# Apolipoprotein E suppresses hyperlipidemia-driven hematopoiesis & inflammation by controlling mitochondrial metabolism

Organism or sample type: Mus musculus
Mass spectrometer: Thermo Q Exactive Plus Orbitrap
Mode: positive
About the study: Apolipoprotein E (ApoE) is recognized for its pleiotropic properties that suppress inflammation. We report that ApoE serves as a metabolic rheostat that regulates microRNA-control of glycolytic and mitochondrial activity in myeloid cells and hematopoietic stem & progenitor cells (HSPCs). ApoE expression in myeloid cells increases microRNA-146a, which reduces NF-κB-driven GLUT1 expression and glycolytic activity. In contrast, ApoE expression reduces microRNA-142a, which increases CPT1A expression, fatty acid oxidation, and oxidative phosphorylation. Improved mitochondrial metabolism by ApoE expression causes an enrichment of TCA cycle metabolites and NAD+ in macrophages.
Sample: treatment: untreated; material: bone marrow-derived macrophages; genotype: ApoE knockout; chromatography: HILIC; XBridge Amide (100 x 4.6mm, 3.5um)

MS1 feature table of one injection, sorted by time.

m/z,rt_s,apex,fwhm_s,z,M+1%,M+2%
181.0366,941,2.5e4,28,-,-,-
483.9916,946,1.8e5,16,-,-,-
505.9745,948,3.9e4,18,-,-,-
133.1335,953,8.3e4,26,-,-,-
80.9479,960,8.5e5,7,-,-,-
82.9449,960,2.6e5,7,-,-,-
121.9744,960,2.1e5,7,-,-,-
206.1519,960,2.0e5,25,2,18,-
123.9715,960,7.2e4,12,-,-,-
105.0459,962,2.7e4,30,-,-,-
523.9979,965,1.5e5,19,1,14,-
545.9795,967,3.3e4,14,-,-,-
269.1074,967,2.7e4,121,-,-,-
310.1870,976,2.9e4,27,-,-,-
142.0264,985,9.2e5,41,-,-,-
114.0550,985,2.6e4,94,-,-,-
74.0965,987,1.1e6,57,-,-,-
230.1862,992,3.0e4,25,-,-,-
325.1604,997,2.1e5,26,1,15,-
108.0808,997,3.3e4,197,-,-,-
330.3365,999,2.5e4,55,-,-,-
627.1992,1004,2.8e4,7,-,-,-
434.8917,1013,6.0e4,12,-,-,-
447.3466,1015,2.5e4,107,-,-,-
262.9777,1025,3.1e4,65,-,-,-
118.0863,1034,1.0e6,26,-,-,-
118.0863,1043,9.5e5,12,-,-,-
181.0254,1043,5.9e4,19,-,-,-
64.0174,1052,4.1e4,12,-,-,-
229.0503,1052,2.6e4,56,-,-,-
828.0870,1059,6.2e4,9,-,-,-
827.9200,1059,4.2e4,9,3,141,-
828.4235,1059,3.0e4,7,-,-,-
118.0863,1076,9.6e5,40,-,-,-
118.0863,1094,9.7e5,14,-,-,-
391.6707,1094,2.8e4,31,-,-,-
118.0863,1108,1.0e6,21,-,-,-
